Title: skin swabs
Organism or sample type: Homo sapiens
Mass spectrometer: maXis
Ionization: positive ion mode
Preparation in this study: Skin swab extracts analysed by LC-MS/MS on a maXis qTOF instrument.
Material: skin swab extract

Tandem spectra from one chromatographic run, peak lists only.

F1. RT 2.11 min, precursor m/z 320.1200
320.122:100 274.122:47 188.069:35 303.148:26 261.124:26 171.096:25 240.132:24 131.070:21 88.039:21 103.058:21

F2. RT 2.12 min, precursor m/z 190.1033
144.101:100 172.101:46 173.110:20 129.935:17 172.163:6 132.911:4

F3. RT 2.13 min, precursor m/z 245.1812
245.185:100 86.103:35 129.100:31 189.094:23 219.043:16 153.026:11

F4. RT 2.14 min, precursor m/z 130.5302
113.062:100 113.967:75 95.047:57 111.968:43 110.017:10

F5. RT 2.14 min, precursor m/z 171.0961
171.098:100 153.087:16 131.935:15 131.001:14 129.055:11 154.964:3

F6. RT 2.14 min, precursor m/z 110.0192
98.511:100 89.507:37 110.021:22 87.502:19 86.995:17 90.007:5 90.506:3

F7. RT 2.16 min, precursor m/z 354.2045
160.097:100 197.090:52 336.203:49 228.886:48 158.078:47 116.075:45 295.084:42 220.153:42 265.979:42 309.229:41

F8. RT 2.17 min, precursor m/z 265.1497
265.152:100 166.087:30 130.053:12 151.131:10 84.047:10 229.103:8 120.081:7 219.147:7 202.113:6 219.124:6

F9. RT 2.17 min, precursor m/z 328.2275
283.176:100 328.232:72 284.177:13 116.070:7 133.083:5 311.199:5 311.140:4 239.146:4 117.091:4 177.112:3

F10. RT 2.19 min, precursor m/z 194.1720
185.067:100 175.030:23

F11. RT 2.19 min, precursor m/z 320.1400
320.137:100 261.131:29 170.058:9 130.065:8 261.106:7 181.115:7 237.118:6 318.149:6 105.068:6 261.989:6

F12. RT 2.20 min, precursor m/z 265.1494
166.085:100 120.080:41 121.086:17 247.150:15 122.070:14 224.081:12 231.079:12 236.156:10 246.122:9 117.077:9

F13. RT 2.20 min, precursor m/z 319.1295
311.183:100 317.154:97 187.105:91 155.083:66 261.130:63 261.102:59 303.146:56 110.075:52 139.074:49 187.149:47

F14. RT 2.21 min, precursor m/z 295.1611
136.076:100 295.164:57 278.211:12 274.095:12 112.081:11 148.059:10 253.828:10 190.847:9 207.134:9 276.047:9

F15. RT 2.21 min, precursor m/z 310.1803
282.198:100 239.154:83 191.100:73 217.096:61 166.058:58 133.084:57 237.065:57 256.864:57 241.186:52 196.128:51

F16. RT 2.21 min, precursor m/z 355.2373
310.184:100 160.099:68 311.189:57 116.072:33 248.154:28 144.065:27 197.131:26 340.194:25 208.082:22 199.106:20

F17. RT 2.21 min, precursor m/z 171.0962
171.099:100 111.082:25 152.070:15 144.098:9

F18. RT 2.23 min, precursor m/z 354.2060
354.210:100 204.120:66 132.100:53 248.144:52 292.177:49 241.159:37 326.218:35 285.169:28 116.078:28 220.157:26

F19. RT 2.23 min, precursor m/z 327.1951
133.087:100 310.176:61 283.187:50 325.192:41 120.111:39 203.109:37 213.016:34 177.123:28 120.083:26 285.276:25

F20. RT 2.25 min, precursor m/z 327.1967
133.085:100 177.110:60 120.081:57 285.280:30 89.060:26 175.085:25 163.115:22 284.133:20 216.159:15 213.154:13

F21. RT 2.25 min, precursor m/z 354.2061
204.124:100 160.095:82 248.151:73 336.198:40 161.100:18 116.073:18 83.020:17 205.135:15 326.212:15 335.120:15

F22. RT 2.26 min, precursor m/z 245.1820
245.186:100 86.095:21 134.060:17 204.986:10 93.046:9 132.109:8 190.126:5 133.104:5

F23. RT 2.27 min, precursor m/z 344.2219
327.201:100 328.205:13 133.087:12 89.061:10 177.111:8 201.123:5 221.138:4

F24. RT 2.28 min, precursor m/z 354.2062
337.232:100 248.166:90 319.103:74 326.216:69 117.073:67 293.155:67 309.234:66 103.040:63 184.103:55 352.118:55

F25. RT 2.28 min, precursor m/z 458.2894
458.296:100 220.155:18 358.171:15 177.127:14 197.125:13 455.452:12 174.076:11 133.083:11 215.055:10 231.111:10

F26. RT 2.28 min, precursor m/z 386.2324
341.178:100 368.187:89 103.040:65 220.158:43 368.245:40 384.194:40 134.094:39 371.202:35 185.171:33 383.149:32

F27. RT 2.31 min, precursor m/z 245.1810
86.097:100 245.183:76 211.093:14 198.131:13 205.919:11 228.161:9

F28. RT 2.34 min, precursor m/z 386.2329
341.180:100 386.238:59 382.736:30 313.194:21 189.120:21 174.129:20 384.231:19 341.831:18 306.077:18 174.109:18

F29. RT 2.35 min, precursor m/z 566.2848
566.292:100 245.153:57 81.071:55 81.034:50 105.069:49 263.160:45 229.123:45 153.091:45 195.115:44 173.135:44

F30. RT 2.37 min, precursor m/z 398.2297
354.212:100 160.092:41 355.209:32 204.121:28 116.070:27 226.111:24 335.866:22 163.115:22 132.096:21 292.176:20

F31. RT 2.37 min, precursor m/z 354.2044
89.062:100 326.215:96 235.116:95 283.174:92 159.112:91 129.102:81 121.088:76 191.092:70 168.065:68 310.177:68

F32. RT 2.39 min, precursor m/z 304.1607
205.096:100 287.137:94 188.064:48 159.092:46 170.058:25 132.081:20 171.111:20 206.100:19 120.094:15 144.125:15

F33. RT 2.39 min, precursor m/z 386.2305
341.179:100 371.237:29 368.228:27 195.107:23 251.122:23 120.076:23 379.290:21 370.194:17 173.093:16 321.195:15

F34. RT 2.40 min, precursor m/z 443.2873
398.236:100 204.124:33 160.098:32 399.247:30 292.175:23 248.148:18 380.229:16 132.103:10 381.237:8 284.070:7

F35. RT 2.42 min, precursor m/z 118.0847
118.086:100 112.981:11

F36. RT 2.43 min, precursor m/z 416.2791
416.284:100 371.229:32 398.237:9 133.085:7 177.113:7 372.227:6 221.135:2 132.103:2 400.237:2 369.222:2

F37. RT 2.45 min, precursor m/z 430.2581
228.121:100 412.252:78 218.139:63 385.205:49 384.222:32 289.888:29 390.166:23 247.138:20 370.250:20 394.247:20

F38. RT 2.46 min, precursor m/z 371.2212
133.086:100 177.113:40 89.062:20 132.104:15 143.120:14 118.064:12 353.228:12 99.044:11 178.124:11 249.152:10

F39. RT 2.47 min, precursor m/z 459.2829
442.266:100 292.174:26 204.121:25 218.142:17 160.097:16 443.271:15 412.250:15 174.111:15 424.255:14 394.240:12

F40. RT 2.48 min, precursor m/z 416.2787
416.284:100 371.226:36 372.230:7 133.087:6 398.243:5 177.111:4 89.060:3 373.236:3 204.122:1 221.140:1

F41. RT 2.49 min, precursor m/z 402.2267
385.207:100 386.202:19 371.221:17 103.040:14 191.089:10 352.198:8 355.191:8 133.088:7 177.113:7 100.019:7

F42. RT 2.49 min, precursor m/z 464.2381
464.245:100 445.262:11 133.087:7 330.172:5 462.244:5 377.170:4 102.053:4 195.036:4 227.144:3 448.193:3

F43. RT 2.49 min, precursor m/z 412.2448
218.136:100 262.172:84 306.188:67 251.100:43 263.172:34 136.073:33 398.244:31 174.111:30 181.092:26 350.218:26

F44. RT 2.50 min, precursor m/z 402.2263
385.205:100 103.038:24 386.213:17 133.086:16 191.090:11 89.062:10 387.212:9 235.120:9 177.111:9 339.199:8

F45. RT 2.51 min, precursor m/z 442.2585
442.263:100 248.149:44 398.235:38 204.123:38 292.178:23 264.183:20 336.201:20 220.152:14 293.179:11 352.235:9

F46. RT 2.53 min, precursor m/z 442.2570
442.262:100 248.150:58 292.176:27 204.122:23 160.098:16 365.936:9 220.216:9 228.115:8 220.150:8 380.232:7

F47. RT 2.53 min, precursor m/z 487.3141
442.265:100 292.173:35 204.125:28 248.149:26 443.267:25 472.275:16 414.276:12 249.149:12 444.265:11 205.128:10

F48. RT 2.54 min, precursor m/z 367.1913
175.118:100 158.090:4 112.086:4 176.120:4 164.047:3 116.069:3 140.048:3 177.119:3

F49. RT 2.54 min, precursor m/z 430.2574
415.259:100 228.120:85 430.261:46 242.136:33 133.108:29 413.262:23 412.253:22 122.076:22 282.865:21 369.963:20

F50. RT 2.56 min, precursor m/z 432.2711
415.254:100 416.256:25 133.086:20 228.122:16 89.061:9 177.108:6 221.135:5 265.164:4

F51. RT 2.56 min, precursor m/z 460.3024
415.252:100 133.086:52 416.254:40 442.256:16 443.263:15 89.057:14 371.252:13 327.201:12 437.958:12 248.155:11

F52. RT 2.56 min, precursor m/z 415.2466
415.253:100 177.110:59 133.087:41 89.060:31 228.113:7 177.087:5 239.152:5 185.167:5 386.023:5 173.126:4

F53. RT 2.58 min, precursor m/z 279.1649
86.098:100 120.085:32 116.093:31 261.252:29 166.086:27 192.133:27 111.042:27 240.035:26 202.107:17 198.135:9

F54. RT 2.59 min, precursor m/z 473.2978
456.280:100 218.138:60 350.218:36 262.165:29 438.274:26 429.239:19 457.283:17 174.110:15 455.249:12 306.186:12

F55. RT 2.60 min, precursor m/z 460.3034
460.310:100 415.252:28 177.111:6 133.084:6 416.255:6 442.265:5 417.257:2 221.134:2 309.202:2 89.060:2

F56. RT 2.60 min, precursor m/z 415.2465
133.086:100 177.111:62 89.060:56 221.139:33 327.201:23 371.225:18 265.161:17 131.072:15 283.169:10 178.115:9

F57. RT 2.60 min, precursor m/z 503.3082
486.291:100 336.202:30 487.297:29 248.147:26 380.230:20 292.173:17 204.118:17 249.150:17 458.291:12 468.277:12

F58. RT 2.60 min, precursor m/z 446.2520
429.234:100 103.039:42 177.112:34 415.259:24 89.062:22 430.225:21 233.091:17 133.106:16 215.146:16 221.134:15

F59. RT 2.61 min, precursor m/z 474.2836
429.231:100 456.276:94 262.162:65 350.214:42 306.190:39 218.138:38 457.279:31 129.104:29 205.101:28 206.054:24

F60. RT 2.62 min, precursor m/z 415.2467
133.088:100 177.111:68 89.059:52 134.091:23 228.134:21 351.204:20 213.173:18 371.228:17 140.068:16 209.115:16

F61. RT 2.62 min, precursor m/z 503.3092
486.291:100 248.150:41 204.122:33 487.289:30 458.292:27 336.204:23 292.174:22 380.228:15 488.298:12 160.098:11

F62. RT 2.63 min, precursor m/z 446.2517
429.232:100 430.240:20 103.039:16 133.086:14 235.116:8 131.070:8 411.213:7 431.244:6 412.228:5 191.091:5

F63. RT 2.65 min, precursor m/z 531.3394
486.285:100 528.926:34 160.098:32 516.302:28 129.106:27 424.257:25 234.121:25 472.722:24 529.044:23 247.126:22

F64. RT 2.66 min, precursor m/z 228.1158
226.110:100 195.097:44 188.878:37 181.104:33

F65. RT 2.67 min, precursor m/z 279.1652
120.082:100 166.088:13 121.086:10 97.103:7 103.055:7 262.169:7 234.144:7 233.160:7 201.040:6 232.133:6

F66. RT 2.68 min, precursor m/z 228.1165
228.118:100 211.109:14 82.029:12 156.137:11 193.123:11 103.943:3

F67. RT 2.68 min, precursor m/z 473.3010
459.277:100 133.085:19 177.112:14 89.061:8 221.141:5 371.228:5 276.181:4 456.266:4

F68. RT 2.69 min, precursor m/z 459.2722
459.279:100 133.086:46 177.112:43 221.141:15 89.058:11 415.255:8 265.163:8 327.201:5 250.168:4 338.211:4

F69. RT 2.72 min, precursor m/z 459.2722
459.278:100 177.112:36 89.059:27 133.086:25 221.135:18 179.120:11 131.070:9 371.224:7 175.098:7 456.239:6

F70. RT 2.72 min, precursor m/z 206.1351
206.137:100 188.128:11 170.125:9 102.056:9 95.049:5 76.080:4 187.065:4 141.089:2

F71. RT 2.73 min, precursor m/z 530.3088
292.175:100 336.201:93 502.323:48 248.143:48 264.177:31 380.233:30 486.291:27 337.201:26 204.130:25 220.158:24

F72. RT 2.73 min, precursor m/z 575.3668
530.318:100 336.198:34 292.174:33 531.316:31 248.146:29 380.227:22 337.209:21 560.318:19 532.326:15 204.122:13

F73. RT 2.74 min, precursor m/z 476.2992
476.306:100 459.279:75 103.041:27 460.283:22 177.107:17 89.061:16 473.257:15 459.231:13 243.130:9 265.165:9

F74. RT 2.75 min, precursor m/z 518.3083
500.307:100 512.965:71 104.053:69 425.194:64 301.208:59 328.949:58 177.108:56 498.179:51 250.081:51 473.254:50

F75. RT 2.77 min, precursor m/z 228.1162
228.118:100 189.045:15 210.122:14 163.940:11

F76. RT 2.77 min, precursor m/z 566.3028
483.790:100 524.727:85 228.129:70 107.047:68 191.097:68 541.067:67 241.042:66 217.102:65 564.254:63 288.952:62

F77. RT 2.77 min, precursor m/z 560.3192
544.328:100 218.137:43 545.336:29 262.163:28 350.215:22 394.236:20 174.112:19 306.193:18 438.267:16 543.305:13

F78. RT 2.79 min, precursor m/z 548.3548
548.363:100 503.309:17 504.307:6 133.087:4 177.111:2 89.061:2 459.284:2 204.126:2 531.329:1 530.327:1

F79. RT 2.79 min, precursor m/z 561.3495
544.335:100 306.188:77 262.166:46 350.219:41 545.342:38 218.138:30 438.271:17 351.223:15 328.204:12 307.192:11

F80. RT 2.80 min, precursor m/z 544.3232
262.163:100 394.243:95 350.213:90 306.190:87 544.331:87 541.256:79 351.226:61 503.291:49 530.312:48 338.113:45

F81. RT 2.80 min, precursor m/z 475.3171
475.323:100 201.123:12 272.087:10 378.174:7 110.069:7 242.974:7 459.289:7 271.050:6 271.077:6 300.177:5

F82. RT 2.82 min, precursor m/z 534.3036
517.289:100 518.283:41 147.065:26 103.041:24 133.090:16 532.262:15 487.290:15 455.771:14 131.067:14 95.048:14

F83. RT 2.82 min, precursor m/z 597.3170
597.323:100 193.106:10 110.071:10 131.085:9 172.109:9 263.130:8 554.235:8 577.353:8 329.139:8 254.145:8

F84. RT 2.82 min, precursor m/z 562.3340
544.338:100 545.326:55 306.191:48 177.118:46 338.127:38 518.286:36 201.121:34 283.158:31 478.235:29 173.094:27

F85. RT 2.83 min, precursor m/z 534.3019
517.285:100 103.040:22 133.088:14 518.281:14 177.111:13 279.147:7 519.296:7 323.163:7 517.389:6 191.094:6

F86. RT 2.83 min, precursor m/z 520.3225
503.305:100 504.305:58 133.087:50 517.282:47 147.063:25 148.070:20 177.112:20 89.060:19 480.700:18 133.049:18

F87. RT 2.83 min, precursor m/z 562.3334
544.302:100 133.082:74 145.042:74 375.206:69 514.299:67 169.127:66 431.243:66 517.293:64 560.781:64 559.248:61

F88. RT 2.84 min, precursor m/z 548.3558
173.129:100 503.297:80 531.267:69 217.106:67 230.123:64 496.726:62 292.184:60 222.953:58 140.069:55 479.210:53

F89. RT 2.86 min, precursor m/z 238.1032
192.102:100 120.081:71 166.084:21 203.936:11 192.148:9 191.770:6 198.898:6 122.098:6

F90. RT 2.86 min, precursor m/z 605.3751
588.360:100 306.189:53 589.360:42 262.163:39 394.243:31 350.221:29 587.326:27 218.139:21 482.289:14 351.222:12

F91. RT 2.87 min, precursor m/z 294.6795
293.142:100 285.167:97 90.065:83 136.073:69 205.083:64 185.116:63 271.130:63 82.024:60 188.131:58 235.094:56

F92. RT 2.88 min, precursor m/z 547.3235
133.086:100 177.112:95 89.060:44 221.137:26 134.090:16 178.116:15 397.246:14 503.306:12 309.197:11 131.071:11

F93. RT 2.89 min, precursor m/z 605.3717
588.354:100 129.102:87 350.214:75 394.249:74 306.199:73 307.194:58 589.383:56 603.399:53 429.235:45 589.358:43

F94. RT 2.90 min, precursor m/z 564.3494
547.333:100 133.085:34 548.337:23 177.111:15 221.137:11 89.060:11 131.071:7 397.243:7 562.321:7 134.089:7

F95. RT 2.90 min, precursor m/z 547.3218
177.109:100 531.318:96 133.088:62 265.161:53 275.138:31 541.278:30 232.155:30 536.523:30 250.165:30 353.219:29

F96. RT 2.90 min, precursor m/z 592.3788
592.388:100 547.341:18 147.074:8 251.963:7 548.332:7 391.137:7 351.123:7 206.103:6 336.203:6 560.277:6

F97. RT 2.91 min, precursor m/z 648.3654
632.383:100 631.348:77 99.045:39 133.091:37 633.395:35 306.194:25 350.219:24 478.748:22 218.139:21 646.307:19

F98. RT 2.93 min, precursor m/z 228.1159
145.929:100 153.127:57 195.938:20 199.033:15

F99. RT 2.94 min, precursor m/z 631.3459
629.315:100 394.251:71 350.225:54 306.193:39 262.166:29 482.294:27 606.055:25 623.800:24 368.850:23 438.266:23

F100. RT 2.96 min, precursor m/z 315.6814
89.058:100 177.112:64 293.144:56 203.065:43 259.086:36 306.194:32 111.042:31 247.147:31 178.111:30 201.120:30

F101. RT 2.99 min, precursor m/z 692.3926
676.406:100 675.374:42 394.243:33 482.294:25 306.189:25 677.419:19 438.271:15 262.160:14 350.212:14 526.313:13

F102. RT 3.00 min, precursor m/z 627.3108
569.311:100 625.742:72 266.854:69 571.316:66 335.151:59 613.312:59 127.087:54 245.122:54 230.106:53 190.999:49

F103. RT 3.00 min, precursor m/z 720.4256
706.420:100 676.413:86 350.222:71 424.252:59 380.227:56 512.311:44 306.196:38 394.243:31 264.186:29 707.429:26

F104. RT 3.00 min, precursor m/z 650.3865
133.090:100 635.382:90 650.395:55 89.059:46 648.379:30 177.115:28 491.249:19 261.133:18 646.865:17 485.293:17

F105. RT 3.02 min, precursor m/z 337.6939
329.188:100 89.061:76 177.112:61 133.087:53 318.701:39 315.660:38 294.149:32 166.084:27 90.065:26 240.113:26

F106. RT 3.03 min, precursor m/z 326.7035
133.084:100 89.062:71 177.114:55 318.200:53 164.103:25 296.683:20 155.096:19 221.137:19 243.155:18 318.690:17

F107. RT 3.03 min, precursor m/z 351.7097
335.130:100 159.090:45 206.135:34 145.122:34 188.946:33 311.159:31 131.070:31 132.080:30 336.145:29 233.084:29

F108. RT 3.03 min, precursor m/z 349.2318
177.111:100 133.085:57 89.059:48 299.186:46 333.297:44 265.133:41 131.069:33 308.210:31 318.901:30 87.046:29

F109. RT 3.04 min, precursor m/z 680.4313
680.440:100 133.084:25 380.222:7 558.201:7 120.081:7 237.150:6 327.219:6 598.239:6 678.297:6 89.059:6

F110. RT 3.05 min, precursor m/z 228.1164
228.119:100 166.010:22 194.090:14 211.061:14 90.978:10 149.056:9

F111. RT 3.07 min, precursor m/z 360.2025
89.061:100 144.077:99 133.090:78 350.217:71 351.212:39 220.142:38 351.700:38 187.105:35 174.115:33 341.207:33

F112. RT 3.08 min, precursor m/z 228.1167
228.119:100 97.971:11 149.011:11 186.961:10 219.009:8 211.161:3

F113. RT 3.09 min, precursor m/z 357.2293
89.061:100 133.086:92 339.208:59 340.208:55 177.113:54 188.107:48 240.111:47 243.151:45 265.185:43 351.206:42

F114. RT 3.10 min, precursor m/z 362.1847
351.700:100 349.671:73 351.193:66 199.126:66 89.059:63 133.086:59 317.069:48 131.066:47 175.155:46 221.189:46

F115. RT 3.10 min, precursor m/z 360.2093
89.062:100 133.085:84 232.128:61 166.092:53 177.112:51 284.143:30 319.885:26 353.229:21 144.079:20 349.049:20

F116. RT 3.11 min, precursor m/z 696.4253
696.435:100 133.085:31 89.062:13 693.394:13 679.422:12 425.167:11 177.116:11 219.109:10 449.081:10 265.178:10

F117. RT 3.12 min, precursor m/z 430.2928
413.272:100 228.118:96 191.130:33 133.086:31 235.156:28 307.206:23 101.062:23 128.077:23 413.119:22 115.074:21

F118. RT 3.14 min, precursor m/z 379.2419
133.086:100 177.112:100 89.060:95 362.225:61 373.210:46 370.736:40 362.725:18 221.138:17 210.116:14 155.096:12
